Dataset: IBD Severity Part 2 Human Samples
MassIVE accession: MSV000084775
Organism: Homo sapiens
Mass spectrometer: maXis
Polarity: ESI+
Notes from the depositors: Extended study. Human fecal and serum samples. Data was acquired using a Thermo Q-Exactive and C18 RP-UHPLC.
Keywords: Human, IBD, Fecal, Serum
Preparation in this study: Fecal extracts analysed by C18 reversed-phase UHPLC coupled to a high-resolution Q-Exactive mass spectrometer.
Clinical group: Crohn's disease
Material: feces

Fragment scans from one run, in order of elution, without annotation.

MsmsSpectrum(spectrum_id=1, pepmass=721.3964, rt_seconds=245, peakList={89.0614: 5, 133.0867: 16, 177.1152: 5, 199.0977: 2, 221.1373: 3, 239.1514: 3, 255.1338: 1, 283.1637: 2, 305.1624: 2, 327.2086: 2, 328.2007: 1, 331.1721: 2, 375.2028: 2, 455.2502: 1, 569.3171: 2, 656.3463: 1, 710.3888: 3, 718.2860: 2, 718.3814: 10, 718.8926: 7, 719.3797: 5, 719.8852: 3, 721.3904: 100})

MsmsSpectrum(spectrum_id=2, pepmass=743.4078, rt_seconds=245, peakList={89.0605: 3, 133.0873: 2, 161.1245: 2, 169.0985: 2, 283.1767: 2, 305.1566: 2, 349.1852: 2, 459.2778: 2, 479.7979: 2, 644.0045: 3, 661.0720: 2, 677.3568: 2, 696.8767: 2, 708.0894: 2, 724.0440: 2, 740.3861: 7, 740.8951: 11, 741.3991: 12, 741.8955: 5, 743.4050: 100})

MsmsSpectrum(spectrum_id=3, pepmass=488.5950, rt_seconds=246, peakList={89.0603: 7, 133.0861: 11, 217.1364: 8, 259.1259: 7, 263.1427: 14, 329.1524: 7, 345.3291: 7, 391.8712: 6, 393.2181: 6, 436.5306: 10, 437.2516: 7, 447.1656: 7, 481.2629: 10, 486.1649: 11, 486.5849: 44, 486.9187: 39, 488.5913: 100})

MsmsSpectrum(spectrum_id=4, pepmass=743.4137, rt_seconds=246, peakList={89.0593: 33, 133.0861: 100, 134.0897: 12, 177.1123: 33, 221.1379: 11, 239.1169: 8, 283.1707: 14, 287.1483: 16, 327.1962: 13, 371.2288: 13, 415.2556: 17, 463.2526: 8, 464.2532: 11, 556.9498: 9, 622.0324: 12, 699.8646: 10, 721.3785: 9, 740.3914: 70, 740.8923: 48, 741.3943: 32})

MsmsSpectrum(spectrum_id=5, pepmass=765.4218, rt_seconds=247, peakList={120.0796: 4, 133.0868: 11, 177.1129: 5, 201.1295: 3, 261.1286: 3, 283.1833: 7, 305.1549: 4, 349.1815: 3, 371.2120: 3, 534.3983: 3, 644.0349: 3, 699.8981: 4, 706.0126: 3, 762.4055: 15, 762.9038: 16, 763.3201: 4, 763.4039: 8, 763.8806: 3, 765.4150: 100})

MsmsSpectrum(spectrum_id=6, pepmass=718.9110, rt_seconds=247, peakList={87.0434: 13, 89.0604: 40, 131.0672: 14, 133.0880: 100, 137.0619: 12, 155.0716: 11, 175.0978: 14, 177.1129: 45, 178.1262: 9, 199.0962: 13, 204.0913: 15, 217.1115: 19, 226.9578: 10, 262.1371: 9, 265.1341: 11, 283.1709: 12, 287.1486: 11, 305.1574: 13, 327.2042: 24, 349.1812: 13, 375.2055: 13, 393.2126: 10, 415.2613: 14, 463.2582: 13, 551.3056: 9, 630.8504: 10, 710.8979: 31, 717.2894: 9})

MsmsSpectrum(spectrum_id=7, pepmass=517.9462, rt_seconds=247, peakList={133.0870: 7, 166.0870: 15, 177.1123: 7, 199.1853: 5, 214.9177: 6, 239.1457: 6, 264.0342: 6, 279.0559: 6, 305.1543: 9, 394.2179: 6, 422.8005: 6, 433.4988: 5, 470.2400: 8, 481.2583: 6, 515.9359: 43, 516.2710: 21, 517.9420: 100})

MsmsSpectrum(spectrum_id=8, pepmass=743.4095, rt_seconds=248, peakList={89.0597: 3, 119.0585: 1, 133.0880: 6, 134.0887: 1, 177.1147: 3, 226.9515: 1, 239.1528: 1, 283.1794: 2, 349.1838: 1, 415.2503: 1, 437.2286: 1, 481.2624: 1, 525.2802: 1, 570.3260: 1, 623.0338: 1, 623.9498: 1, 644.0081: 1, 645.0167: 1, 697.3697: 1, 732.4196: 2, 732.9241: 1, 740.3940: 11, 740.8943: 12, 741.1285: 1, 741.3969: 5, 741.5390: 1, 741.8946: 1, 743.4037: 100})

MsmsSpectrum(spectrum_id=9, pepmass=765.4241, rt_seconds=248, peakList={89.0618: 7, 131.0741: 3, 133.0882: 20, 177.1112: 19, 219.1184: 3, 245.1386: 3, 283.1758: 2, 287.1486: 3, 327.2008: 4, 371.2292: 6, 415.2574: 3, 459.2505: 2, 463.2572: 2, 579.3226: 3, 622.0377: 3, 644.0105: 7, 754.9135: 3, 755.4184: 3, 762.4113: 16, 762.9113: 10, 763.1644: 3, 763.3165: 3, 763.4159: 16, 765.4174: 100})

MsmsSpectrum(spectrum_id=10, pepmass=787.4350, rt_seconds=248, peakList={89.0601: 11, 133.0857: 16, 163.0446: 6, 177.1124: 10, 302.1544: 6, 437.2562: 5, 622.0314: 7, 644.0132: 13, 784.4198: 11, 784.9236: 16, 787.4301: 100})

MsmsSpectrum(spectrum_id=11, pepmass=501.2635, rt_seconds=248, peakList={89.0608: 8, 133.0870: 20, 165.0671: 11, 173.0783: 11, 217.1047: 11, 261.1298: 9, 305.0989: 8, 305.1591: 13, 349.1733: 10, 393.2101: 20, 424.8690: 15, 437.2434: 15, 455.2746: 9, 465.3112: 11, 481.2640: 31, 501.2586: 100})

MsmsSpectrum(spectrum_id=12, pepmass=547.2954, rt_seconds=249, peakList={89.0621: 7, 102.0540: 6, 133.0833: 9, 158.0033: 5, 235.1103: 7, 261.1309: 7, 305.3183: 8, 349.1857: 8, 362.8884: 6, 378.6983: 4, 423.1381: 9, 437.2330: 5, 464.8895: 7, 481.2623: 9, 503.2717: 7, 503.6064: 8, 516.2564: 7, 516.4966: 5, 519.5662: 5, 525.2884: 10, 545.2931: 34, 545.6197: 22, 547.2953: 100})

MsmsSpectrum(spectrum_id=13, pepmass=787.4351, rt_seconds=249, peakList={87.0472: 4, 89.0602: 7, 133.0865: 21, 177.1121: 4, 199.1004: 3, 239.1596: 3, 265.1611: 3, 283.1776: 3, 327.1964: 3, 338.6885: 3, 375.1962: 3, 419.2290: 3, 459.2432: 3, 459.2888: 3, 481.2590: 3, 609.7238: 3, 622.0251: 4, 727.2141: 3, 742.8752: 4, 757.2958: 3, 783.8650: 3, 784.4166: 10, 784.9249: 14, 785.4236: 9, 785.9174: 3, 787.4260: 100})

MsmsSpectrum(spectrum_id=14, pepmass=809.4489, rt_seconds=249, peakList={133.0849: 8, 177.1162: 9, 219.1216: 6, 349.1833: 5, 507.2802: 6, 574.2635: 5, 644.0072: 5, 727.3956: 5, 762.9323: 5, 785.1670: 5, 806.4377: 13, 806.9412: 16, 807.4425: 8, 807.9205: 5, 809.4402: 100})

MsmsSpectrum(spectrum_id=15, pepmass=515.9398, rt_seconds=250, peakList={87.0441: 12, 89.0618: 23, 131.0711: 19, 133.0866: 23, 134.0923: 9, 305.1596: 11, 353.1470: 9, 379.9572: 8, 393.2087: 12, 437.2360: 14, 481.2343: 8, 481.2638: 10, 482.2675: 13, 501.5968: 12, 513.1909: 10, 515.9335: 100})

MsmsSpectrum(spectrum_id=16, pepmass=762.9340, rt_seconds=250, peakList={89.0609: 100, 131.0699: 27, 133.0879: 100, 134.0909: 20, 140.0706: 33, 151.0962: 17, 175.0950: 24, 177.1147: 63, 221.1439: 22, 261.1350: 39, 265.1587: 23, 287.1510: 34, 305.1529: 23, 371.2314: 17, 375.2027: 26, 397.2366: 17, 415.2515: 16, 419.2327: 27, 437.2466: 29, 508.2783: 16, 621.5651: 17, 622.0328: 50, 642.8294: 17, 644.9618: 17, 678.8354: 17, 696.9925: 16, 723.0389: 20, 759.2665: 17})

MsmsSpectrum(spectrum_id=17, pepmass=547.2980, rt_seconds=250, peakList={89.0609: 22, 129.1033: 4, 133.0883: 18, 177.1114: 8, 261.1293: 6, 265.1464: 4, 305.1588: 6, 337.2487: 4, 349.1807: 6, 350.1859: 4, 393.2169: 8, 394.2120: 5, 481.2635: 12, 482.2592: 4, 494.0086: 5, 503.2776: 5, 503.9261: 6, 518.2875: 5, 525.3229: 5, 526.2848: 5, 528.5758: 6, 536.2761: 4, 545.2374: 5, 545.2880: 35, 545.6199: 31, 547.2922: 100})

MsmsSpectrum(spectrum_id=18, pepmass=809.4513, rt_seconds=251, peakList={74.0617: 3, 133.0869: 17, 327.2070: 6, 371.2310: 3, 415.2520: 3, 565.0616: 3, 622.0266: 5, 690.4988: 5, 692.4457: 4, 711.9716: 3, 798.9622: 5, 806.4238: 9, 806.9485: 9, 807.4241: 6, 809.4417: 100})

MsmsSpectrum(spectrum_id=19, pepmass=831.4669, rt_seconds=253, peakList={133.0840: 17, 177.1156: 9, 415.2584: 6, 459.2839: 6, 825.6405: 6, 827.4064: 6, 828.4391: 5, 828.9497: 9, 829.0101: 6, 829.4476: 8, 829.9495: 10, 831.4550: 100})

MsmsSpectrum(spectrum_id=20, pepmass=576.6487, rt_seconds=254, peakList={89.0615: 14, 133.0856: 31, 152.1095: 5, 177.1183: 10, 201.1057: 5, 261.1322: 8, 273.0712: 5, 298.1292: 4, 302.1479: 5, 309.1862: 4, 349.1876: 5, 437.2276: 7, 481.2617: 6, 525.2871: 6, 558.2281: 4, 569.3301: 5, 570.2700: 4, 574.6342: 28, 574.9727: 28, 576.6426: 100})

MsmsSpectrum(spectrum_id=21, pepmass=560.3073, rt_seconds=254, peakList={89.0602: 61, 133.0867: 100, 155.0795: 14, 177.1110: 37, 217.1098: 13, 239.1476: 15, 261.1326: 23, 288.9225: 15, 305.1587: 13, 377.8711: 16, 393.2100: 16, 412.2957: 13, 422.1551: 13, 437.2396: 20, 448.2246: 20, 470.3329: 14, 481.2656: 43, 525.2960: 18, 546.3180: 13, 553.2662: 13})

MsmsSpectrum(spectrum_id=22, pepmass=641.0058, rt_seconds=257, peakList={163.0607: 55, 177.1147: 42, 306.1663: 37, 347.0991: 45, 349.1810: 40, 437.2390: 40, 451.7269: 39, 476.7939: 36, 598.6512: 45, 599.3101: 38, 602.0195: 100, 613.3371: 36, 620.6655: 78, 621.1366: 52, 624.7459: 48, 641.0085: 50})

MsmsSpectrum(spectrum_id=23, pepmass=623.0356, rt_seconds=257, peakList={289.9429: 4, 331.9549: 5, 351.9583: 6, 373.9647: 4, 393.9722: 10, 413.9769: 8, 415.9728: 11, 455.9876: 13, 457.9822: 7, 475.9940: 14, 477.9899: 26, 540.0062: 79, 541.0082: 11, 558.0181: 24, 623.0325: 100})

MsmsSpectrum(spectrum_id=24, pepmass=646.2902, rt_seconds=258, peakList={89.0602: 3, 116.0717: 4, 133.0481: 7, 158.0923: 3, 437.2285: 4, 441.0914: 4, 497.0770: 7, 557.0989: 13, 617.3187: 5, 621.0012: 9, 644.0102: 100, 646.2867: 10})

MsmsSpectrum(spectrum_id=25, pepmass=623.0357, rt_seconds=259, peakList={289.9463: 5, 331.9539: 8, 351.9611: 6, 353.9571: 4, 393.9726: 15, 413.9770: 8, 415.9739: 8, 455.9872: 11, 457.9808: 4, 475.9945: 15, 477.9895: 30, 540.0077: 89, 541.0095: 11, 558.0170: 27, 623.0324: 100})

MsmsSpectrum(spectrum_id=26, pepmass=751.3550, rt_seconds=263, peakList={129.0529: 21, 265.1624: 5, 404.1841: 7, 681.0575: 5, 751.3521: 100})

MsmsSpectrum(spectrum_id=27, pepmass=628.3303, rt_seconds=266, peakList={86.0981: 11, 120.0808: 7, 229.1521: 10, 247.1121: 100, 248.1142: 24, 249.1178: 4, 250.1033: 3, 338.2095: 4, 360.1927: 3, 415.2314: 3, 479.8317: 4, 544.4230: 3, 622.0149: 4, 625.0338: 5, 626.2774: 4})

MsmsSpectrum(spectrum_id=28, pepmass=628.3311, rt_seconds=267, peakList={120.0826: 5, 201.1086: 5, 229.1568: 19, 242.1864: 4, 247.1123: 100, 248.1142: 4, 249.1187: 5, 257.1306: 4, 397.1747: 4, 504.1841: 5, 506.1993: 5, 622.0275: 12, 625.0334: 9, 625.0805: 4})

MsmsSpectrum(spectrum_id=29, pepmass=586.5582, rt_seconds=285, peakList={86.0970: 15, 129.1066: 11, 136.0761: 17, 201.1258: 100, 202.1253: 8, 215.1207: 7, 229.1226: 18, 301.1588: 7, 343.1641: 25, 344.1675: 10, 447.2216: 7, 464.2216: 34, 465.2233: 40, 466.2226: 9, 469.0047: 6, 480.9049: 6, 520.3801: 6, 548.0034: 6})

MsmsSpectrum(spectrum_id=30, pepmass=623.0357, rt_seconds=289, peakList={331.9523: 4, 351.9586: 4, 393.9728: 11, 413.9805: 10, 415.9735: 8, 455.9887: 14, 457.9836: 4, 475.9944: 14, 477.9901: 27, 478.9871: 3, 540.0067: 70, 541.0062: 9, 558.0159: 23, 623.0308: 100})
